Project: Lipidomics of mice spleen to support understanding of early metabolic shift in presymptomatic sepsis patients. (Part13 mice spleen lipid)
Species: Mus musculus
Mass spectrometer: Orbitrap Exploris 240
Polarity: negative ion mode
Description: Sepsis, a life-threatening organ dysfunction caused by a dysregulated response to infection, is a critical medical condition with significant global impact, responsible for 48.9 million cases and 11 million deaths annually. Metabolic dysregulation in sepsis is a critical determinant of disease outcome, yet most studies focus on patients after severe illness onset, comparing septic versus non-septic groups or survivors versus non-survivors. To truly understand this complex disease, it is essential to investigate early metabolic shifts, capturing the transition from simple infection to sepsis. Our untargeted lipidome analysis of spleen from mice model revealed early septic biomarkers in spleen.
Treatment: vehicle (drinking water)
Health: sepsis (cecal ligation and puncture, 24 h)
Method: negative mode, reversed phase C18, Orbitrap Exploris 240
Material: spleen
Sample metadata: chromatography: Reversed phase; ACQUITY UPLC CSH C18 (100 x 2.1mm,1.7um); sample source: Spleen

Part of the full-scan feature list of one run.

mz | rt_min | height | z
533.059 | 1.14 | 5.0e5 | -
551.983 | 1.14 | 4.8e5 | 1
609.038 | 1.16 | 3.6e5 | 1
590.346 | 1.17 | 2.9e5 | 1
554.289 | 1.19 | 2.8e5 | 1
215.868 | 1.20 | 2.7e5 | -
207.837 | 1.21 | 3.4e5 | -
297.047 | 1.21 | 3.3e5 | -
229.874 | 1.21 | 1.6e5 | -
446.385 | 1.22 | 5.5e5 | 1
626.002 | 1.23 | 3.3e5 | 1
607.077 | 1.23 | 3.0e5 | 1
636.031 | 1.23 | 2.2e5 | 1
217.866 | 1.23 | 2.0e5 | -
549.053 | 1.24 | 2.8e5 | 1
518.004 | 1.26 | 9.9e5 | 1
497.946 | 1.26 | 9.8e5 | 1
283.031 | 1.26 | 5.5e5 | -
501.940 | 1.26 | 2.1e5 | 1
563.034 | 1.27 | 4.3e5 | 1
221.842 | 1.27 | 4.0e5 | -
205.840 | 1.27 | 3.2e5 | -
571.928 | 1.27 | 1.7e5 | 1
219.845 | 1.28 | 6.1e5 | -
473.282 | 1.30 | 6.1e5 | 1
255.822 | 1.30 | 1.6e5 | -
616.361 | 1.31 | 3.1e5 | 1
347.259 | 1.33 | 3.4e5 | 1
299.002 | 1.33 | 2.4e5 | -
489.259 | 1.33 | 1.8e5 | -
579.063 | 1.34 | 1.2e6 | 1
417.135 | 1.34 | 9.6e5 | 1
210.950 | 1.34 | 9.1e5 | -
463.095 | 1.34 | 7.4e5 | 1
256.955 | 1.34 | 7.3e5 | -
436.059 | 1.34 | 4.7e5 | 1
426.031 | 1.34 | 4.5e5 | 1
980.108 | 1.34 | 4.1e5 | 1
581.997 | 1.34 | 3.7e5 | 1
493.242 | 1.34 | 3.6e5 | -
509.100 | 1.34 | 3.6e5 | -
818.179 | 1.34 | 3.1e5 | 1
571.971 | 1.34 | 2.9e5 | 1
551.070 | 1.34 | 2.9e5 | 1
460.283 | 1.34 | 2.1e5 | -
549.988 | 1.34 | 1.9e5 | 1
530.024 | 1.34 | 1.7e5 | 1
499.072 | 1.35 | 9.6e5 | 1
597.988 | 1.35 | 6.8e5 | 1
563.069 | 1.35 | 5.3e5 | 1
591.955 | 1.35 | 5.0e5 | 1
608.317 | 1.35 | 4.7e5 | 1
670.288 | 1.35 | 4.5e5 | 1
904.110 | 1.35 | 3.2e5 | 1
341.049 | 1.35 | 3.2e5 | -
480.309 | 1.35 | 2.7e5 | 1
526.090 | 1.35 | 2.5e5 | 1
738.276 | 1.35 | 2.1e5 | 1
507.061 | 1.35 | 2.0e5 | 1
204.974 | 1.35 | 1.8e5 | -
592.020 | 1.35 | 1.8e5 | -
446.087 | 1.35 | 1.6e5 | -
515.956 | 1.36 | 3.2e5 | 1
544.997 | 1.36 | 2.0e5 | -
511.962 | 1.37 | 1.3e6 | 1
528.309 | 1.37 | 5.8e5 | 1
298.047 | 1.37 | 4.6e5 | -
221.025 | 1.37 | 3.9e5 | -
549.017 | 1.37 | 2.4e5 | -
581.957 | 1.38 | 1.5e6 | 1
591.987 | 1.38 | 7.3e5 | 1
571.929 | 1.38 | 5.0e5 | 1
493.133 | 1.38 | 1.7e5 | -
902.130 | 1.39 | 4.2e5 | -
903.131 | 1.39 | 4.0e5 | -
447.064 | 1.40 | 1.1e6 | 1
594.014 | 1.40 | 7.5e5 | -
225.008 | 1.40 | 7.2e5 | -
299.044 | 1.40 | 4.0e5 | -
663.997 | 1.40 | 2.7e5 | -
620.017 | 1.40 | 2.2e5 | -
623.028 | 1.40 | 2.1e5 | -
431.032 | 1.40 | 2.0e5 | -
611.986 | 1.40 | 1.9e5 | -
641.376 | 1.40 | 1.7e5 | -
581.086 | 1.42 | 1.0e6 | 1
621.092 | 1.42 | 7.3e5 | -
974.155 | 1.42 | 6.1e5 | 1
590.040 | 1.42 | 5.5e5 | 1
604.043 | 1.42 | 4.8e5 | 1
549.090 | 1.42 | 4.5e5 | 1
1438.275 | 1.42 | 3.3e5 | 1
572.383 | 1.42 | 2.9e5 | -
620.093 | 1.42 | 2.8e5 | -
1010.132 | 1.42 | 2.3e5 | 1
1022.157 | 1.42 | 2.0e5 | -
201.071 | 1.42 | 2.0e5 | -
582.236 | 1.42 | 2.0e5 | -
551.012 | 1.42 | 2.0e5 | -
240.058 | 1.43 | 1.4e6 | 1
225.025 | 1.43 | 1.3e6 | -
509.100 | 1.43 | 1.3e6 | 1
627.067 | 1.43 | 9.8e5 | 1
203.087 | 1.43 | 9.2e5 | -
497.092 | 1.43 | 9.1e5 | 1
499.070 | 1.43 | 5.9e5 | -
487.112 | 1.43 | 5.6e5 | 1
507.121 | 1.43 | 5.1e5 | 1
622.093 | 1.43 | 4.7e5 | 1
526.091 | 1.43 | 4.1e5 | -
533.117 | 1.43 | 3.2e5 | 1
203.074 | 1.43 | 3.0e5 | -
419.050 | 1.43 | 2.6e5 | -
561.040 | 1.43 | 2.5e5 | -
640.016 | 1.43 | 2.0e5 | -
541.100 | 1.43 | 1.7e5 | -
313.078 | 1.43 | 1.6e5 | -
645.992 | 1.44 | 1.3e6 | 1
656.021 | 1.44 | 8.5e5 | 1
581.061 | 1.44 | 5.4e5 | 1
645.073 | 1.44 | 4.5e5 | 1
501.068 | 1.44 | 3.8e5 | -
544.038 | 1.44 | 3.7e5 | 1
674.025 | 1.44 | 3.2e5 | -
445.084 | 1.44 | 2.5e5 | -
491.090 | 1.44 | 1.7e5 | -
1035.133 | 1.44 | 1.6e5 | 1
619.016 | 1.45 | 4.9e5 | -
556.304 | 1.45 | 4.6e5 | 1
593.097 | 1.45 | 4.0e5 | 1
595.015 | 1.45 | 3.2e5 | -
688.039 | 1.45 | 2.4e5 | -
629.989 | 1.45 | 1.9e5 | -
1021.158 | 1.45 | 1.9e5 | -
623.954 | 1.46 | 7.8e5 | 1
621.957 | 1.46 | 6.2e5 | 1
608.988 | 1.46 | 5.8e5 | 1
583.985 | 1.46 | 4.8e5 | 1
485.338 | 1.48 | 7.3e5 | 1
678.978 | 1.49 | 8.9e5 | 1
524.299 | 1.49 | 2.3e5 | -
677.981 | 1.49 | 1.9e5 | -
787.319 | 1.50 | 1.7e5 | -
426.103 | 1.51 | 1.3e6 | 1
462.080 | 1.51 | 7.5e5 | 1
591.986 | 1.51 | 4.7e5 | 1
225.008 | 1.51 | 3.7e5 | -
417.207 | 1.51 | 2.0e5 | -
466.073 | 1.51 | 2.0e5 | -
563.033 | 1.52 | 1.2e6 | 1
581.957 | 1.52 | 7.9e5 | 1
637.052 | 1.52 | 3.3e5 | 1
592.362 | 1.52 | 2.4e5 | -
655.977 | 1.52 | 2.1e5 | 1
571.929 | 1.54 | 2.4e5 | 1
653.086 | 1.54 | 2.4e5 | 1
609.059 | 1.55 | 4.4e5 | 1
627.981 | 1.55 | 3.9e5 | 1
638.009 | 1.55 | 1.6e5 | 1
493.069 | 1.56 | 1.8e5 | 1
663.958 | 1.57 | 4.1e5 | 1
449.043 | 1.57 | 3.5e5 | 1
521.083 | 1.57 | 2.3e5 | 1
371.066 | 1.57 | 1.7e5 | 1
655.061 | 1.58 | 1.0e6 | 1
673.987 | 1.58 | 5.1e5 | 1
684.015 | 1.58 | 2.7e5 | 1
609.035 | 1.58 | 1.8e5 | -
502.136 | 1.60 | 2.6e5 | 1
436.283 | 1.61 | 1.3e6 | 1
232.764 | 1.61 | 1.7e5 | -
219.175 | 1.66 | 3.5e5 | 1
681.096 | 1.66 | 2.2e5 | 1
700.021 | 1.66 | 1.8e5 | 1
655.976 | 1.67 | 2.4e5 | 1
638.054 | 1.67 | 1.6e5 | -
683.057 | 1.68 | 1.2e6 | 1
567.088 | 1.68 | 7.0e5 | 1
691.953 | 1.68 | 6.8e5 | 1
701.982 | 1.68 | 3.9e5 | 1
521.082 | 1.68 | 2.9e5 | 1
695.948 | 1.68 | 2.6e5 | 1
683.921 | 1.68 | 2.0e5 | 1
681.924 | 1.68 | 1.7e5 | 1
462.299 | 1.70 | 6.8e5 | 1
637.053 | 1.71 | 3.4e5 | -
547.092 | 1.71 | 2.3e5 | 1
533.041 | 1.72 | 2.4e5 | 1
645.948 | 1.72 | 1.6e5 | 1
636.031 | 1.76 | 3.9e5 | -
205.840 | 1.77 | 3.9e5 | -
596.009 | 1.78 | 1.2e6 | 1
606.038 | 1.78 | 5.0e5 | 1
207.837 | 1.78 | 4.3e5 | -
215.868 | 1.78 | 3.2e5 | -
217.866 | 1.79 | 2.3e5 | -
371.066 | 1.79 | 1.8e5 | -
481.969 | 1.80 | 1.2e6 | 1
502.027 | 1.80 | 1.2e6 | 1
445.078 | 1.80 | 6.0e5 | 1
440.027 | 1.80 | 3.3e5 | 1
541.980 | 1.80 | 2.9e5 | 1
485.964 | 1.80 | 2.7e5 | 1
506.050 | 1.80 | 2.3e5 | 1
516.079 | 1.80 | 2.2e5 | -
523.056 | 1.80 | 2.1e5 | 1
552.009 | 1.80 | 2.0e5 | 1
473.937 | 1.80 | 1.9e5 | 1
487.125 | 1.80 | 1.7e5 | 1
607.077 | 1.82 | 1.0e6 | 1
626.002 | 1.82 | 9.1e5 | 1
447.062 | 1.82 | 4.0e5 | 1
563.069 | 1.82 | 3.9e5 | 1
581.994 | 1.82 | 2.7e5 | 1
661.979 | 1.82 | 2.4e5 | 1
655.060 | 1.82 | 2.4e5 | 1
637.029 | 1.82 | 2.1e5 | -
357.013 | 1.82 | 1.8e5 | 1
637.053 | 1.88 | 6.4e5 | 1
655.977 | 1.88 | 5.6e5 | 1
666.005 | 1.89 | 2.1e5 | 1
221.842 | 1.90 | 4.6e5 | -
210.950 | 1.91 | 8.1e5 | -
341.049 | 1.91 | 3.0e5 | -
299.002 | 1.91 | 2.4e5 | -
698.319 | 1.91 | 1.9e5 | 1
256.955 | 1.92 | 6.8e5 | -
221.025 | 1.92 | 3.3e5 | -
636.349 | 1.92 | 2.4e5 | 1
204.974 | 1.92 | 1.7e5 | -
219.845 | 1.93 | 6.7e5 | -
257.819 | 1.95 | 1.7e5 | -
255.822 | 1.95 | 1.7e5 | -
229.874 | 1.95 | 1.6e5 | -
645.947 | 1.96 | 2.6e5 | -
647.945 | 1.96 | 2.4e5 | -
639.049 | 1.96 | 1.9e5 | -
719.091 | 1.98 | 5.8e5 | 1
697.974 | 1.99 | 1.1e6 | 1
371.066 | 1.99 | 9.3e5 | 1
722.008 | 1.99 | 8.4e5 | 1
695.976 | 1.99 | 7.6e5 | 1
299.026 | 1.99 | 7.0e5 | 1
683.005 | 1.99 | 7.0e5 | 1
675.024 | 1.99 | 5.9e5 | 1
721.012 | 1.99 | 5.9e5 | -
1123.192 | 1.99 | 5.0e5 | -
1185.169 | 1.99 | 2.3e5 | -
594.377 | 1.99 | 2.3e5 | -
706.003 | 1.99 | 1.8e5 | -
521.083 | 1.99 | 1.6e5 | -
203.087 | 2.00 | 1.3e6 | -
701.086 | 2.00 | 8.5e5 | -
665.063 | 2.00 | 6.3e5 | 1
695.109 | 2.00 | 6.0e5 | 1
658.004 | 2.00 | 4.5e5 | 1
203.074 | 2.00 | 3.8e5 | -
669.034 | 2.00 | 3.0e5 | -
738.015 | 2.00 | 2.5e5 | -
1115.244 | 2.00 | 2.5e5 | -
201.071 | 2.00 | 2.5e5 | -
248.900 | 2.00 | 2.2e5 | -
627.104 | 2.00 | 2.1e5 | -
681.023 | 2.00 | 1.7e5 | -
707.010 | 2.00 | 1.6e5 | -
607.137 | 2.01 | 1.4e6 | 1
561.131 | 2.01 | 9.5e5 | 1
664.059 | 2.01 | 7.1e5 | -
298.047 | 2.01 | 6.2e5 | -
702.087 | 2.01 | 6.2e5 | 1
623.109 | 2.01 | 4.7e5 | 1
731.039 | 2.01 | 4.5e5 | 1
560.134 | 2.01 | 4.3e5 | -
1122.193 | 2.01 | 4.0e5 | -
693.035 | 2.01 | 3.8e5 | 1
615.118 | 2.01 | 3.8e5 | -
635.059 | 2.01 | 3.7e5 | 1
507.121 | 2.01 | 3.3e5 | -
606.140 | 2.01 | 3.2e5 | -
610.267 | 2.01 | 3.2e5 | -
617.116 | 2.01 | 2.7e5 | -
359.084 | 2.01 | 2.6e5 | -
618.058 | 2.01 | 2.5e5 | -
285.065 | 2.01 | 2.2e5 | -
227.494 | 2.01 | 2.1e5 | -
625.030 | 2.01 | 2.0e5 | -
1125.269 | 2.01 | 2.0e5 | -
1183.172 | 2.01 | 1.9e5 | -
1114.248 | 2.01 | 1.9e5 | -
1127.267 | 2.01 | 1.8e5 | -
1158.171 | 2.01 | 1.6e5 | -
299.044 | 2.02 | 3.7e5 | -
748.045 | 2.02 | 3.5e5 | 1
678.062 | 2.02 | 3.2e5 | 1
720.011 | 2.03 | 9.4e5 | -
575.107 | 2.03 | 4.7e5 | -
933.337 | 2.03 | 4.6e5 | 1
693.135 | 2.03 | 4.1e5 | -
548.297 | 2.03 | 3.2e5 | -
714.032 | 2.03 | 1.9e5 | -
488.074 | 2.03 | 1.7e5 | -
619.058 | 2.03 | 1.7e5 | -
327.233 | 2.04 | 1.3e6 | 1
668.033 | 2.04 | 6.7e5 | -
730.039 | 2.04 | 6.6e5 | -
952.263 | 2.04 | 3.9e5 | 1
667.116 | 2.04 | 3.7e5 | 1
447.064 | 2.04 | 2.7e5 | -
649.089 | 2.04 | 2.5e5 | 1
962.290 | 2.04 | 2.5e5 | 1
1036.238 | 2.04 | 2.2e5 | 1
873.398 | 2.04 | 2.1e5 | -
294.885 | 2.04 | 2.0e5 | -
595.101 | 2.04 | 1.7e5 | -
523.062 | 2.05 | 1.3e6 | 1
889.369 | 2.05 | 6.8e5 | 1
490.072 | 2.05 | 2.0e5 | -
727.105 | 2.06 | 3.5e5 | 1
474.192 | 2.06 | 2.5e5 | -
445.238 | 2.06 | 2.5e5 | -
712.028 | 2.08 | 2.4e5 | -
713.032 | 2.08 | 1.8e5 | -
704.002 | 2.09 | 2.7e5 | -
683.077 | 2.09 | 2.6e5 | -
702.000 | 2.09 | 2.4e5 | -
703.001 | 2.09 | 2.3e5 | -
637.052 | 2.10 | 2.6e5 | 1
577.084 | 2.11 | 5.8e5 | 1
219.845 | 2.11 | 5.0e5 | -
596.009 | 2.11 | 4.0e5 | 1
221.842 | 2.11 | 3.0e5 | -
207.837 | 2.11 | 2.9e5 | -
341.049 | 2.11 | 2.4e5 | -
585.981 | 2.11 | 2.3e5 | -
587.978 | 2.11 | 1.7e5 | -
210.950 | 2.12 | 6.2e5 | -
256.955 | 2.12 | 5.4e5 | -
205.840 | 2.12 | 2.9e5 | -
299.002 | 2.12 | 2.3e5 | -
215.868 | 2.12 | 2.1e5 | -
606.038 | 2.12 | 1.7e5 | -
494.105 | 2.13 | 6.1e5 | -
493.241 | 2.13 | 3.5e5 | 1
671.099 | 2.14 | 1.0e6 | 1
523.061 | 2.14 | 7.8e5 | 1
458.127 | 2.14 | 3.1e5 | -
452.139 | 2.14 | 2.6e5 | -
466.160 | 2.14 | 2.2e5 | -
477.141 | 2.14 | 1.8e5 | -
371.066 | 2.15 | 1.5e6 | 1
595.101 | 2.15 | 1.3e6 | 1
429.266 | 2.15 | 3.0e5 | -
249.978 | 2.15 | 2.4e5 | -
507.121 | 2.16 | 1.3e6 | -
683.504 | 2.16 | 3.3e5 | 1
495.221 | 2.16 | 3.1e5 | 1
291.200 | 2.16 | 3.0e5 | -
235.926 | 2.16 | 2.7e5 | -
320.886 | 2.16 | 2.2e5 | -
570.847 | 2.16 | 1.9e5 | -
357.013 | 2.16 | 1.6e5 | -
311.169 | 2.17 | 1.5e6 | 1
325.184 | 2.17 | 1.4e6 | 1
421.226 | 2.17 | 9.2e5 | 1
339.200 | 2.17 | 7.8e5 | 1
297.153 | 2.17 | 6.7e5 | 1
752.510 | 2.17 | 5.6e5 | 1
474.192 | 2.17 | 5.4e5 | 1
735.520 | 2.17 | 4.6e5 | 1
604.150 | 2.17 | 4.6e5 | 1
365.246 | 2.17 | 4.2e5 | 1
672.137 | 2.17 | 4.1e5 | 1
277.184 | 2.17 | 4.0e5 | 1
309.174 | 2.17 | 2.5e5 | 1
293.179 | 2.17 | 2.3e5 | -
542.179 | 2.17 | 2.2e5 | -
305.215 | 2.17 | 2.0e5 | -
740.125 | 2.17 | 1.7e5 | -
417.244 | 2.18 | 5.2e5 | 1
265.148 | 2.18 | 4.1e5 | 1
429.195 | 2.18 | 3.7e5 | 1
310.931 | 2.18 | 1.6e5 | -
373.045 | 2.20 | 3.4e5 | -
248.900 | 2.20 | 2.3e5 | -
734.106 | 2.20 | 1.7e5 | 1
513.226 | 2.20 | 1.6e5 | -
803.397 | 2.21 | 3.1e5 | 1
802.400 | 2.21 | 2.1e5 | -
464.163 | 2.22 | 7.1e5 | 1
221.025 | 2.22 | 3.5e5 | -
801.400 | 2.22 | 2.5e5 | -
303.233 | 2.23 | 1.2e6 | 1
494.105 | 2.23 | 8.7e5 | 1
508.122 | 2.23 | 5.4e5 | -
458.127 | 2.23 | 4.8e5 | 1
509.119 | 2.23 | 3.6e5 | -
859.346 | 2.23 | 3.5e5 | 1
1043.172 | 2.23 | 3.0e5 | 1
477.141 | 2.23 | 2.8e5 | 1
465.207 | 2.23 | 2.8e5 | -
